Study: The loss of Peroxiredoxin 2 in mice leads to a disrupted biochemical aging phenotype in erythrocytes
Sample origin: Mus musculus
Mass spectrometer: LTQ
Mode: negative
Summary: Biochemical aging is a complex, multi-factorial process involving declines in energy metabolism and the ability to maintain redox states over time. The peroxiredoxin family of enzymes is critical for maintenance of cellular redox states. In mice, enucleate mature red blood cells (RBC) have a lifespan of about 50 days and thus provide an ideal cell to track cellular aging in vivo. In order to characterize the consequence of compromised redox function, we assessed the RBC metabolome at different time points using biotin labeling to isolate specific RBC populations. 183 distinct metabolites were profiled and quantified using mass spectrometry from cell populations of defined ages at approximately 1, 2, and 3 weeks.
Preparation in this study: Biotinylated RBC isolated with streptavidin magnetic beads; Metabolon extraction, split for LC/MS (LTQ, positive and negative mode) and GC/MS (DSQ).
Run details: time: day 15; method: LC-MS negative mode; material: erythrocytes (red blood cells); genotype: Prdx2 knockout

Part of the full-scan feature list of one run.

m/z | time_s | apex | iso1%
366.6 | 324 | 5.8e4 | -
429.2 | 324 | 2.1e4 | -
354.7 | 324 | 2.1e4 | -
489.4 | 324 | 1.7e4 | -
305.3 | 324 | 1.2e5 | 26
270.5 | 324 | 6.8e4 | -
271.3 | 324 | 5.3e4 | 28
398.7 | 324 | 1.9e4 | -
367.1 | 325 | 6.5e4 | 23
809.4 | 325 | 3.4e4 | 68
287.0 | 325 | 1.8e4 | -
636.8 | 325 | 1.6e4 | -
241.3 | 325 | 9.1e5 | 18
327.2 | 325 | 1.6e5 | 25
389.1 | 325 | 1.8e4 | -
481.3 | 325 | 4.3e5 | 34
403.4 | 325 | 8.1e4 | -
343.2 | 325 | 4.2e4 | -
349.3 | 325 | 2.9e4 | -
344.3 | 325 | 1.8e4 | -
513.3 | 325 | 1.8e4 | 50
303.3 | 326 | 1.2e6 | 22
279.3 | 326 | 7.2e5 | 23
339.3 | 326 | 1.9e5 | 23
394.3 | 326 | 9.7e4 | -
395.4 | 326 | 4.3e4 | -
348.6 | 326 | 4.3e4 | -
400.8 | 326 | 4.3e4 | -
396.3 | 326 | 3.5e4 | -
439.4 | 326 | 3.1e4 | 43
670.4 | 326 | 2.4e4 | 46
430.0 | 326 | 2.0e4 | -
808.4 | 326 | 6.3e4 | -
347.4 | 326 | 3.2e4 | -
315.3 | 326 | 2.5e4 | -
761.6 | 326 | 1.7e4 | 69
397.3 | 326 | 1.7e4 | -
330.6 | 326 | 5.9e4 | -
345.3 | 327 | 3.0e5 | -
471.3 | 327 | 3.4e4 | 47
267.3 | 327 | 1.1e5 | 20
329.3 | 327 | 6.6e4 | -
378.4 | 327 | 2.3e4 | -
355.3 | 328 | 2.4e4 | -
286.5 | 328 | 1.1e6 | 15
285.5 | 328 | 2.6e5 | -
489.3 | 328 | 2.5e5 | 35
284.4 | 328 | 5.9e4 | -
221.2 | 328 | 5.9e4 | 23
381.3 | 328 | 4.4e4 | 23
229.3 | 328 | 3.4e4 | -
455.4 | 328 | 1.7e4 | -
305.4 | 329 | 8.1e4 | -
106.1 | 329 | 3.2e4 | -
509.7 | 329 | 3.1e4 | -
374.6 | 329 | 2.2e4 | -
152.2 | 329 | 1.7e4 | -
255.3 | 329 | 1.1e7 | 16
473.4 | 329 | 1.4e6 | 28
510.9 | 329 | 6.1e5 | 31
300.8 | 329 | 2.4e5 | -
534.7 | 329 | 2.0e5 | 35
353.3 | 329 | 2.7e4 | -
803.5 | 329 | 1.7e4 | -
402.4 | 329 | 2.4e4 | -
818.1 | 329 | 1.6e4 | -
445.4 | 330 | 1.5e5 | -
346.4 | 330 | 9.6e4 | -
303.3 | 330 | 4.3e4 | -
232.3 | 330 | 1.7e5 | 22
395.5 | 330 | 4.6e4 | -
760.6 | 330 | 3.0e4 | -
423.1 | 330 | 2.2e4 | -
396.5 | 330 | 2.2e4 | -
281.3 | 331 | 1.8e6 | 19
326.9 | 331 | 7.1e4 | 25
175.1 | 331 | 2.4e4 | -
562.6 | 331 | 2.4e4 | -
151.1 | 331 | 2.4e4 | -
620.6 | 331 | 2.4e4 | -
401.1 | 331 | 1.6e4 | -
269.3 | 331 | 4.0e5 | 22
351.3 | 331 | 2.4e5 | 28
831.6 | 331 | 7.8e4 | -
759.6 | 331 | 5.1e4 | -
717.5 | 331 | 3.2e4 | -
113.1 | 331 | 3.1e4 | -
331.3 | 332 | 2.5e5 | 24
446.4 | 332 | 5.5e4 | -
359.3 | 332 | 3.7e4 | 24
883.5 | 332 | 2.6e4 | -
341.3 | 332 | 1.7e4 | -
302.5 | 332 | 4.4e5 | 19
246.2 | 332 | 4.9e4 | 29
299.3 | 332 | 4.1e4 | -
300.4 | 332 | 3.0e4 | -
406.5 | 332 | 2.2e4 | -
459.4 | 332 | 1.7e4 | 44
301.5 | 332 | 1.1e5 | -
648.6 | 333 | 3.4e4 | -
790.5 | 333 | 2.0e4 | -
248.2 | 333 | 1.2e5 | 20
307.3 | 333 | 2.2e4 | 28
271.3 | 333 | 1.9e4 | -
791.6 | 334 | 2.0e4 | -
524.3 | 334 | 3.4e4 | 42
740.6 | 334 | 2.0e4 | -
205.2 | 334 | 4.5e5 | 19
500.3 | 334 | 6.4e4 | 39
339.3 | 334 | 4.0e4 | 29
295.4 | 334 | 2.4e4 | -
803.0 | 334 | 2.1e4 | -
855.9 | 334 | 1.9e4 | -
876.7 | 334 | 1.7e4 | -
856.8 | 334 | 1.7e4 | 50
559.6 | 335 | 3.9e4 | -
784.4 | 335 | 3.3e4 | 69
314.5 | 335 | 3.2e4 | -
518.5 | 335 | 1.9e4 | -
172.2 | 335 | 3.9e4 | -
441.5 | 335 | 1.9e4 | -
873.6 | 336 | 6.2e4 | -
599.4 | 336 | 1.9e4 | 30
198.1 | 336 | 6.4e4 | -
311.4 | 336 | 4.2e4 | 31
856.3 | 336 | 2.9e4 | -
338.6 | 336 | 1.9e4 | -
739.7 | 336 | 1.8e4 | -
394.4 | 336 | 1.7e4 | -
402.3 | 336 | 6.0e4 | -
447.5 | 336 | 4.2e4 | -
378.6 | 336 | 3.0e4 | -
361.5 | 336 | 2.7e4 | -
484.3 | 336 | 2.6e4 | -
129.1 | 336 | 2.6e4 | -
858.8 | 336 | 2.2e4 | -
621.6 | 336 | 2.2e4 | -
150.1 | 336 | 2.1e4 | -
401.3 | 336 | 2.0e4 | -
413.8 | 336 | 2.0e4 | -
438.5 | 336 | 1.9e4 | -
505.5 | 336 | 1.7e4 | -
838.9 | 336 | 1.7e4 | -
318.6 | 337 | 2.9e7 | 20
317.8 | 337 | 9.3e6 | -
637.4 | 337 | 6.1e6 | 27
636.4 | 337 | 2.8e6 | -
364.3 | 337 | 7.7e5 | 18
635.3 | 337 | 3.8e5 | -
834.4 | 337 | 1.2e5 | 52
764.5 | 337 | 7.0e4 | 35
378.3 | 337 | 5.5e4 | -
664.4 | 337 | 5.5e4 | -
416.4 | 337 | 5.4e4 | -
659.9 | 337 | 5.1e4 | 54
633.8 | 337 | 4.3e4 | -
650.5 | 337 | 3.5e4 | -
443.2 | 337 | 2.6e4 | -
531.2 | 337 | 2.5e4 | -
483.4 | 337 | 2.3e4 | 39
179.1 | 337 | 2.1e4 | -
409.7 | 337 | 2.0e4 | -
502.5 | 337 | 1.9e4 | -
884.6 | 337 | 1.8e4 | -
430.5 | 337 | 1.7e4 | -
573.2 | 337 | 1.7e4 | -
377.4 | 337 | 1.6e4 | -
316.8 | 337 | 1.2e6 | -
363.4 | 337 | 2.6e5 | -
634.7 | 337 | 2.5e5 | -
315.7 | 337 | 1.1e5 | -
500.4 | 337 | 7.1e4 | -
186.1 | 337 | 6.2e4 | -
379.4 | 337 | 4.7e4 | -
362.5 | 337 | 3.6e4 | -
146.2 | 337 | 2.9e4 | -
792.6 | 337 | 2.7e4 | 60
722.3 | 337 | 2.6e4 | 72
480.4 | 337 | 2.1e4 | -
742.5 | 337 | 2.1e4 | -
663.8 | 337 | 2.0e4 | -
746.3 | 337 | 1.6e4 | -
404.4 | 338 | 3.8e4 | -
532.0 | 338 | 3.4e4 | -
415.4 | 338 | 2.1e4 | -
313.5 | 338 | 2.1e4 | -
412.4 | 338 | 1.9e4 | -
169.3 | 338 | 1.8e4 | -
155.2 | 338 | 1.8e4 | -
738.5 | 338 | 3.4e4 | -
417.3 | 338 | 2.6e4 | -
211.1 | 338 | 2.6e4 | -
887.7 | 338 | 2.5e4 | -
602.3 | 338 | 1.9e5 | 39
601.5 | 338 | 1.3e5 | -
836.5 | 338 | 3.3e4 | -
283.3 | 339 | 7.4e6 | 19
567.0 | 339 | 4.5e5 | 35
328.9 | 339 | 1.8e5 | 20
566.2 | 339 | 1.2e5 | -
